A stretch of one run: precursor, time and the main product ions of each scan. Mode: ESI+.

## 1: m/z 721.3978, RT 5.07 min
133.0860[13],
177.1111[5],
305.1562[3],
437.2350[3],
481.2636[5],
525.2849[4],
718.3825[14],
718.8848[11],
719.3873[8],
721.3925[100]

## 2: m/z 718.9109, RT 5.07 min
133.0863[100],
177.1122[52],
217.1061[20],
305.1575[32],
331.1750[25],
349.1835[32],
393.2101[26],
437.2360[55],
481.2626[45],
525.2886[40]

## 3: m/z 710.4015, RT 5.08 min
133.0866[100],
177.1124[56],
261.1297[45],
305.1580[53],
349.1836[44],
393.2101[46],
437.2355[53],
481.2635[54],
525.2896[44],
569.3123[24]

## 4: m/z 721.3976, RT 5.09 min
133.0863[16],
177.1118[9],
305.1557[4],
437.2351[5],
481.2587[5],
525.2861[4],
718.3849[12],
718.8824[9],
719.3877[6],
721.3923[100]

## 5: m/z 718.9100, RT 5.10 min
133.0867[100],
155.0698[19],
177.1119[51],
261.1335[18],
305.1578[25],
349.1831[23],
393.2081[27],
437.2357[22],
481.2628[33],
525.2866[23]

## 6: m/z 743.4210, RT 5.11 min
133.0866[85],
177.1129[40],
305.1560[33],
349.1836[23],
393.2096[23],
481.2614[23],
525.2853[29],
740.3947[100],
740.8979[74],
741.3967[52]

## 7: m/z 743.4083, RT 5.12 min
133.0869[12],
177.1123[7],
393.2099[4],
437.2330[5],
481.2620[5],
525.2873[4],
740.3950[13],
740.8968[9],
741.3977[8],
743.4044[100]

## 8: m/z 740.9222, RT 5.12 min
133.0868[100],
155.0710[21],
177.1114[65],
261.1292[22],
349.1826[34],
393.2095[38],
437.2334[46],
481.2610[42],
525.2876[45],
569.3121[23]

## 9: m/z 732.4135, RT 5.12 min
133.0864[100],
177.1120[51],
261.1310[24],
305.1571[28],
349.1822[45],
393.2075[47],
437.2339[56],
481.2613[46],
525.2903[49],
569.3122[29]

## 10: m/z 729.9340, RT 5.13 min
133.0864[100],
177.1123[50],
261.1271[23],
287.1464[25],
305.1533[43],
349.1823[28],
393.2096[35],
437.2329[44],
481.2597[51],
525.2869[42]

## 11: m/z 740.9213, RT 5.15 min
133.0856[100],
155.0694[15],
175.0951[16],
177.1117[67],
287.1494[17],
349.1806[24],
437.2337[23],
481.2600[27],
525.2848[24],
569.3122[20]

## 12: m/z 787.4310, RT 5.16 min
133.0864[22],
177.1116[11],
305.1555[6],
349.1845[8],
393.2073[8],
437.2299[8],
784.4174[10],
784.9177[11],
785.4199[10],
787.4260[100]

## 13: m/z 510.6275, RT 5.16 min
111.0439[33],
133.0860[100],
177.1118[46],
233.0695[24],
261.1294[27],
277.0965[30],
349.1792[26],
393.2068[32],
437.2329[48],
481.2602[54]

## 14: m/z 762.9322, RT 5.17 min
133.0856[100],
177.1104[47],
261.1306[24],
305.1550[30],
349.1814[26],
393.2044[29],
437.2333[42],
481.2582[43],
525.2874[31],
569.3098[29]

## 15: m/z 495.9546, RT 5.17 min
95.0498[29],
111.0447[47],
113.0611[27],
133.0858[100],
137.0599[32],
155.0683[28],
177.1102[68],
331.1679[19],
475.3578[51],
476.3671[24]

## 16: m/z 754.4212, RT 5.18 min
133.0858[100],
177.1115[59],
261.1316[22],
305.1558[22],
349.1811[37],
393.2092[51],
437.2323[42],
481.2588[39],
525.2861[40],
569.3097[30]

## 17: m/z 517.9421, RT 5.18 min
133.0850[51],
233.0695[42],
349.1779[36],
393.2087[58],
437.2342[64],
481.2590[69],
482.2611[26],
515.9311[55],
516.2668[62],
517.9372[100]

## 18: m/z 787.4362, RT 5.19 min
133.0859[38],
177.1115[16],
393.2078[6],
481.2549[6],
525.2846[6],
569.3096[6],
784.4195[11],
784.9164[9],
785.4214[6],
787.4258[100]

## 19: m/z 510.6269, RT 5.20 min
91.0474[14],
111.0431[35],
133.0852[100],
137.0597[19],
155.0688[28],
177.1122[41],
305.1546[17],
393.2074[17],
437.2331[32],
481.2568[28]

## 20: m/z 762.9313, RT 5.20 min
131.0696[15],
133.0851[100],
155.0699[21],
177.1114[56],
349.1811[15],
393.2047[22],
437.2331[15],
481.2609[29],
525.2838[23],
569.3058[19]

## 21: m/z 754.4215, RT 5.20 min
133.0852[100],
177.1110[28],
261.1301[32],
305.1562[26],
349.1812[30],
393.2078[35],
437.2327[48],
481.2587[38],
525.2854[39],
569.3077[44]

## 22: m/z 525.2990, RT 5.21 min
111.0461[36],
133.0866[100],
137.0599[35],
177.1109[71],
261.1274[35],
305.1549[31],
349.1807[36],
393.2094[52],
437.2328[64],
481.2581[83]

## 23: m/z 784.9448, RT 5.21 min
133.0858[100],
177.1122[74],
305.1546[28],
349.1831[22],
393.2073[54],
437.2315[33],
481.2576[49],
525.2823[43],
569.3062[27],
613.3348[22]

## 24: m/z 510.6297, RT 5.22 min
99.0445[14],
111.0450[22],
113.0619[11],
131.0698[14],
133.0854[100],
137.0593[37],
155.0689[16],
177.1102[42],
243.1206[12],
393.2081[12]

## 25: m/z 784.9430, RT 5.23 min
133.0859[100],
177.1104[66],
305.1549[27],
331.1721[22],
393.2050[32],
437.2314[34],
481.2569[35],
525.2841[43],
569.3098[27],
613.3354[21]

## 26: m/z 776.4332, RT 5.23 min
133.0850[100],
177.1118[76],
287.1487[34],
305.1542[28],
349.1803[53],
393.2088[35],
437.2309[43],
481.2574[61],
525.2839[61],
569.3087[40]

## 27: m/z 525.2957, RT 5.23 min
111.0436[27],
133.0853[100],
137.0587[31],
155.0674[38],
177.1101[44],
199.0915[23],
305.1550[26],
393.2064[26],
437.2312[41],
481.2604[41]

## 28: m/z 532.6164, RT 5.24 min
133.0861[82],
233.0673[47],
305.1551[51],
349.1805[48],
393.2051[64],
437.2325[77],
481.2563[59],
525.2847[100],
530.6053[58],
532.6117[99]

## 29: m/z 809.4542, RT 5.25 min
133.0876[17],
177.1118[12],
221.1403[5],
437.2361[6],
525.2905[8],
569.3199[5],
806.4441[10],
806.9455[9],
807.4451[7],
809.4506[100]

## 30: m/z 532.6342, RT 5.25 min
133.0871[74],
177.1134[51],
261.1325[50],
305.1600[51],
349.1866[62],
393.2119[75],
437.2402[100],
481.2617[92],
525.2902[69],
532.6266[54]

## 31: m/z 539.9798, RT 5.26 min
133.0879[100],
137.0625[25],
177.1144[34],
261.1343[21],
305.1585[23],
349.1860[34],
393.2098[32],
437.2370[55],
481.2632[71],
525.2916[57]

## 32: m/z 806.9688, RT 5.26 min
133.0872[100],
177.1141[59],
349.1862[28],
393.2108[37],
437.2402[23],
438.2495[20],
481.2638[37],
525.2883[50],
569.3162[29],
613.3473[32]

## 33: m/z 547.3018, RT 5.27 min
133.0867[57],
261.1345[29],
349.1839[30],
393.2140[38],
437.2382[44],
481.2650[62],
525.2933[58],
545.2855[55],
545.6232[50],
547.2953[100]

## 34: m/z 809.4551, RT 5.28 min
133.0877[26],
177.1135[18],
393.2111[10],
437.2390[8],
481.2643[9],
569.3162[8],
806.4391[12],
806.9425[13],
807.4500[9],
809.4503[100]

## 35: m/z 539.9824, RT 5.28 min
111.0455[19],
131.0688[15],
133.0874[100],
134.0908[14],
137.0604[18],
177.1132[48],
393.2095[24],
437.2375[39],
481.2635[28],
525.2889[30]

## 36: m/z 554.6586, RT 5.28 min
133.0871[100],
137.0611[23],
155.0701[22],
175.0979[19],
177.1134[50],
349.1842[45],
393.2108[40],
437.2377[72],
481.2639[40],
525.2906[44]

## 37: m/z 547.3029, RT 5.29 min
133.0871[100],
177.1143[31],
305.1580[27],
349.1841[49],
393.2110[59],
437.2380[53],
481.2655[91],
525.2920[67],
545.2910[39],
545.6271[43]

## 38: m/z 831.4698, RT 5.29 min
133.0874[16],
177.1137[10],
349.1818[5],
437.2350[5],
481.2624[5],
525.2927[7],
828.4578[7],
828.9539[6],
829.4581[6],
831.4631[100]

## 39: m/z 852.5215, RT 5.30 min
133.0882[5],
155.0733[1],
177.1145[3],
437.2415[1],
481.2679[1],
525.2973[1],
569.3217[1],
850.4805[1],
850.9695[2],
852.5229[100]

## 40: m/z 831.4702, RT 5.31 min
133.0882[25],
177.1146[13],
437.2379[7],
481.2692[7],
525.2958[9],
569.3207[7],
828.4586[11],
828.9561[11],
829.4622[9],
831.4687[100]

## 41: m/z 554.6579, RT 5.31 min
111.0467[27],
133.0886[100],
137.0621[26],
155.0735[24],
177.1149[44],
349.1857[30],
393.2145[29],
437.2392[31],
481.2681[30],
525.2952[39]

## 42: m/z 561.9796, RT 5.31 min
133.0890[19],
177.1147[11],
393.2154[15],
437.2404[18],
481.2668[19],
525.2939[13],
559.9663[16],
560.3038[22],
560.4022[100],
561.9739[28]

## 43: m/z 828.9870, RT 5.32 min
131.0727[17],
133.0879[100],
177.1145[51],
305.1610[18],
349.1877[18],
419.2318[17],
437.2411[24],
481.2670[28],
525.2981[38],
569.3231[24]

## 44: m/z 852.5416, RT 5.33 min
133.0920[11],
177.1185[7],
393.2253[4],
437.2547[3],
481.2786[3],
525.3051[3],
569.3360[3],
850.4941[7],
850.9917[8],
852.5429[100]

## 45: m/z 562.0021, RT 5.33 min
133.0913[56],
177.1197[23],
305.1676[24],
393.2214[35],
437.2529[43],
481.2805[45],
525.3058[46],
559.9818[28],
560.3127[26],
560.4150[100]

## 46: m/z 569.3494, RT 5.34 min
133.0918[100],
137.0656[19],
155.0755[19],
177.1187[34],
305.1672[25],
393.2251[22],
437.2519[40],
481.2800[44],
482.2848[17],
525.3083[30]

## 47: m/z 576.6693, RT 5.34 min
133.0916[40],
177.1182[27],
393.2242[37],
437.2536[44],
481.2799[41],
525.3075[47],
569.3361[33],
574.6588[44],
574.9935[58],
576.6635[100]

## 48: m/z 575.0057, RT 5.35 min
133.0917[95],
177.1191[39],
261.1421[38],
305.1677[65],
349.1962[56],
393.2231[86],
437.2513[92],
481.2787[100],
525.3090[98],
569.3367[97]

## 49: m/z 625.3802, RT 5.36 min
301.1644[11],
329.1595[7],
343.1757[15],
344.1838[45],
345.1883[9],
468.2648[100],
469.2682[32],
470.2701[7],
593.3519[58],
594.3547[24]

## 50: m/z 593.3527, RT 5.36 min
343.1758[56],
344.1838[100],
345.1885[33],
346.1929[6],
468.2643[23],
469.2709[19],
470.2793[29],
591.3375[13],
591.6719[12],
593.3519[37]

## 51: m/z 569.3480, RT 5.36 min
113.0627[23],
133.0915[100],
137.0645[29],
155.0739[34],
177.1182[68],
305.1651[23],
349.1936[21],
437.2491[22],
481.2802[23],
525.3010[28]

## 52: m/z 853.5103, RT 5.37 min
133.0905[36],
175.1009[9],
177.1190[23],
375.2155[9],
437.2473[9],
569.3273[8],
850.4897[8],
850.9884[12],
851.4882[8],
853.5104[100]

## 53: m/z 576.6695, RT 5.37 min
133.0892[99],
177.1168[59],
349.1934[40],
393.2225[54],
437.2492[93],
481.2767[100],
525.3056[93],
526.3046[38],
569.3322[97],
576.6647[79]

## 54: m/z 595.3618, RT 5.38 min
343.1724[30],
344.1799[70],
345.1877[76],
346.1911[17],
468.2584[10],
469.2654[11],
470.2756[100],
471.2776[32],
593.3456[20],
595.3611[74]

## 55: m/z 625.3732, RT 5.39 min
301.1619[14],
329.1559[8],
343.1726[14],
344.1804[51],
345.1841[10],
468.2596[100],
469.2628[42],
470.2658[8],
593.3453[83],
594.3476[34]

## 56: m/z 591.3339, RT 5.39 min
133.0890[4],
343.1729[60],
344.1802[100],
345.1874[64],
468.2589[17],
469.2663[17],
470.2751[90],
589.3220[4],
589.6589[4],
591.3316[10]

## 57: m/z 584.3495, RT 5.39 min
113.0629[22],
133.0892[100],
177.1168[42],
305.1623[20],
349.1923[20],
393.2160[26],
437.2464[29],
481.2717[48],
525.2968[39],
569.3224[25]

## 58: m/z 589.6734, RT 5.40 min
133.0889[9],
177.1153[5],
343.1729[78],
344.1796[100],
345.1837[9],
468.2583[22],
469.2656[19],
470.2745[7],
481.2734[7],
525.2987[6]

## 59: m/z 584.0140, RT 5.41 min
111.0464[17],
133.0875[100],
155.0718[20],
177.1136[48],
349.1871[18],
393.2150[21],
437.2380[18],
481.2668[17],
525.2922[27],
569.3156[17]

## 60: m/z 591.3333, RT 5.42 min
166.0881[4],
343.1685[6],
344.1754[12],
345.1846[60],
470.2703[100]

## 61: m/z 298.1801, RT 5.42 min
126.0929[50],
152.0731[31],
166.0873[100],
180.1040[32],
212.1319[32],
213.1396[31],
225.1412[42],
272.1526[31],
285.1617[86],
286.1656[32]

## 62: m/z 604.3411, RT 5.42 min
133.0879[93],
177.1134[60],
305.1591[53],
349.1858[47],
393.2136[74],
437.2381[70],
481.2643[91],
482.2656[39],
525.2922[100],
569.3167[85]

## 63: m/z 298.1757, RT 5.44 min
126.0905[34],
166.0836[100],
178.0841[31],
180.1005[38],
212.1275[43],
213.1369[39],
225.1358[25],
272.1467[30],
285.1558[92],
286.1588[28]

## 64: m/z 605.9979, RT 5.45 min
133.0855[95],
177.1105[86],
305.1536[48],
349.1771[59],
437.2306[61],
481.2551[100],
525.2820[92],
569.3085[61],
570.3152[45],
603.9866[52]

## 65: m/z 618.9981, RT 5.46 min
133.0835[63],
177.1081[35],
202.0814[30],
437.2253[44],
481.2502[56],
492.2340[84],
493.2374[30],
525.2739[66],
569.3034[48],
617.3196[100]

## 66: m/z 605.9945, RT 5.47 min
133.0830[100],
177.1099[66],
349.1741[36],
393.2015[35],
437.2227[85],
481.2493[47],
525.2778[79],
569.3007[59],
603.9755[54],
604.3145[53]

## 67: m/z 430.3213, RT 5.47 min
120.0783[9],
128.0695[20],
156.0978[11],
211.1359[9],
239.1268[9],
273.2134[13],
300.1290[11],
401.1271[10],
412.3027[12],
430.3238[100]

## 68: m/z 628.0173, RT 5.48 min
133.0838[26],
177.1078[12],
301.1471[13],
343.1574[14],
344.1642[46],
468.2375[100],
469.2409[41],
525.2769[14],
593.3190[77],
594.3243[39]

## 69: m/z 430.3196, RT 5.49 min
126.0907[15],
128.0660[29],
211.1287[12],
255.2002[11],
259.0874[11],
270.1041[12],
273.2227[17],
370.1535[11],
401.1266[11],
430.3186[100]

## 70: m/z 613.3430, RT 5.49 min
133.0827[100],
134.0841[26],
155.0714[22],
177.1068[64],
305.1487[16],
393.2073[22],
437.2215[18],
481.2473[34],
525.2723[27],
569.2991[15]

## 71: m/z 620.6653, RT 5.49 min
133.0829[81],
305.1505[48],
349.1751[50],
468.2312[100],
481.2467[68],
525.2750[82],
539.9920[59],
569.2993[87],
593.3195[60],
613.3342[48]

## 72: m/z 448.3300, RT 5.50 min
128.0682[21],
161.1281[4],
273.2147[3],
430.3202[100],
431.3207[28],
432.3193[4]

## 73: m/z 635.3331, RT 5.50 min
133.0826[100],
177.1072[28],
393.1956[29],
481.2477[63],
525.2725[40],
569.2969[65],
613.3268[60],
633.3217[69],
633.6528[29],
635.3279[75]

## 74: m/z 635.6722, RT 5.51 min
133.0821[100],
137.0555[40],
437.2207[48],
481.2439[46],
525.2687[60],
569.2922[51],
613.3218[46],
633.6610[37],
633.9849[35],
635.6638[40]

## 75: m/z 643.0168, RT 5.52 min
113.0554[17],
133.0820[100],
155.0667[17],
177.1061[48],
349.1707[25],
393.1990[33],
437.2232[17],
481.2461[19],
525.2765[33],
569.2974[18]

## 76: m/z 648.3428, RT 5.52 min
133.0822[99],
261.1222[52],
305.1398[51],
393.1961[58],
437.2219[71],
481.2437[100],
525.2678[91],
569.2925[84],
570.2990[57],
613.3259[85]

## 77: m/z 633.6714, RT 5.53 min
133.0815[100],
177.1056[33],
233.0672[24],
305.1484[28],
393.1966[35],
437.2275[46],
481.2444[40],
525.2688[54],
569.2990[30],
613.3253[33]

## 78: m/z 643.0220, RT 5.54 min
91.0452[26],
133.0814[100],
134.0891[25],
155.0643[45],
177.1056[42],
305.1503[27],
437.2137[25],
481.2488[48],
569.2985[37],
613.3151[28]

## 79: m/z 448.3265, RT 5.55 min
100.0733[8],
128.0672[15],
161.1265[9],
273.2121[15],
383.2812[9],
428.3008[33],
429.3032[16],
430.3176[100],
431.3190[28],
448.3315[13]

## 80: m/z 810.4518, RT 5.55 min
131.0673[16],
133.0817[100],
137.0568[11],
155.0640[11],
177.1057[60],
221.1310[12],
239.1373[21],
283.1679[19],
525.2748[14],
613.3209[14]

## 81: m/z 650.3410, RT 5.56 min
133.0817[97],
177.1046[100],
305.1444[60],
349.1668[55],
393.1992[47],
481.2456[83],
525.2715[78],
569.2927[74],
613.3190[85],
650.3387[80]

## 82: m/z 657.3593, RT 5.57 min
133.0828[100],
157.0770[31],
170.0903[33],
177.1064[58],
481.2412[52],
498.2472[45],
525.2730[31],
569.3002[51],
613.3172[36],
657.3569[33]

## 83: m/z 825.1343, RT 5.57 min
117.0906[16],
131.0665[18],
133.0827[100],
134.0845[28],
177.1076[60],
221.1330[15],
313.1544[17],
459.2740[14],
481.2499[15],
657.3371[14]

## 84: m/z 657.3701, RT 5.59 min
133.0831[100],
155.0964[15],
166.0852[17],
177.1074[12],
393.1988[17],
437.2180[20],
481.2516[16],
525.2814[15],
569.3007[21],
613.3234[24]

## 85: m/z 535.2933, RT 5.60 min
133.0830[100],
137.0558[34],
144.0738[31],
166.0875[28],
177.1092[28],
210.1087[27],
221.1341[34],
240.1165[27],
257.1214[29],
346.1459[27]

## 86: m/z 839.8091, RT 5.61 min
133.0841[100],
137.0591[35],
175.0932[22],
177.1085[68],
221.1335[29],
239.1434[29],
305.1469[25],
309.1788[28],
371.2167[34],
393.1988[23]

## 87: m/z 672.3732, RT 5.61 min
124.0822[21],
133.0837[100],
177.1071[61],
327.2007[21],
349.1726[28],
437.2288[25],
481.2553[25],
519.1756[22],
525.2764[23],
613.3255[22]

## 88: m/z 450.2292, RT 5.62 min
128.0690[13],
251.1145[7],
255.2039[8],
273.2166[7],
325.1470[100],
326.1499[25],
430.3218[78],
431.3253[30],
432.3288[8],
450.2317[8]

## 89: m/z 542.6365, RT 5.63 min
120.0797[26],
133.0835[100],
144.0732[47],
146.0876[40],
155.0950[30],
177.1084[85],
178.1103[29],
364.2264[35],
523.3021[34],
526.2684[26]

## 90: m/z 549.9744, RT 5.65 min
102.0662[54],
124.0794[29],
133.0847[100],
144.0729[51],
177.1088[56],
178.1095[32],
221.1302[47],
525.2803[31],
547.3377[76],
548.3322[56]

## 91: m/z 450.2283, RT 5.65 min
156.0731[11],
310.1263[12],
325.1465[100],
326.1511[44],
327.1290[19],
429.3083[14],
430.3207[62],
431.3266[42],
432.3244[18],
450.2227[12]

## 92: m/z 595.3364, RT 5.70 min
166.0792[12],
299.1673[11],
300.1740[18],
344.1621[12],
345.1737[76],
346.1766[21],
470.2550[100],
471.2551[30],
593.3168[11],
595.3355[60]

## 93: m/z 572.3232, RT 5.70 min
102.0670[51],
133.0838[100],
144.0745[20],
146.0888[24],
155.0654[21],
177.1086[58],
178.1110[23],
221.1329[45],
569.9637[23],
570.2999[31]

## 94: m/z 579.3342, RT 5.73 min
102.0669[56],
120.0832[26],
124.0797[30],
133.0841[100],
146.0913[30],
164.0717[27],
166.0836[28],
177.1067[30],
178.1103[40],
579.3323[37]

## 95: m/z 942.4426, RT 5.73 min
133.0843[41],
159.0878[36],
242.1452[75],
243.1293[41],
256.1398[44],
284.1327[45],
412.1872[37],
543.2888[60],
708.3184[36],
807.3784[100]

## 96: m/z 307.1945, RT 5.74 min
121.0664[10],
122.0945[63],
147.0778[10],
164.1049[18],
180.0935[11],
182.1135[100],
183.1163[16],
247.1769[13],
260.8934[10],
263.0651[10]

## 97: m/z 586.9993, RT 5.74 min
133.0840[68],
177.1082[46],
278.1706[27],
297.1159[28],
298.1173[26],
363.0958[30],
393.1946[27],
464.2100[100],
465.2053[54],
585.3076[30]

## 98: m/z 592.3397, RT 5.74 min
102.0649[7],
285.1537[11],
299.1691[50],
300.1765[100],
301.1812[18],
345.1739[17],
425.2546[19],
468.2370[12],
470.2542[21],
471.2533[7]

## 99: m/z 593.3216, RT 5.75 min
133.0836[8],
299.1699[52],
300.1770[100],
301.1791[19],
345.1725[23],
425.2545[21],
426.2619[9],
468.2399[11],
470.2544[30],
593.3214[25]

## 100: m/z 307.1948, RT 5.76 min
121.0600[17],
122.0945[75],
123.0998[17],
164.1052[21],
180.0971[17],
182.1143[100],
183.1163[15],
247.1748[33],
267.1497[14],
301.1528[14]

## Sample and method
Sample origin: Homo sapiens
MS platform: maXis
Study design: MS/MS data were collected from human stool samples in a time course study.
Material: stool
Method: maXis instrument, MS/MS
Study: Human Stool Study from Human Stool
MassIVE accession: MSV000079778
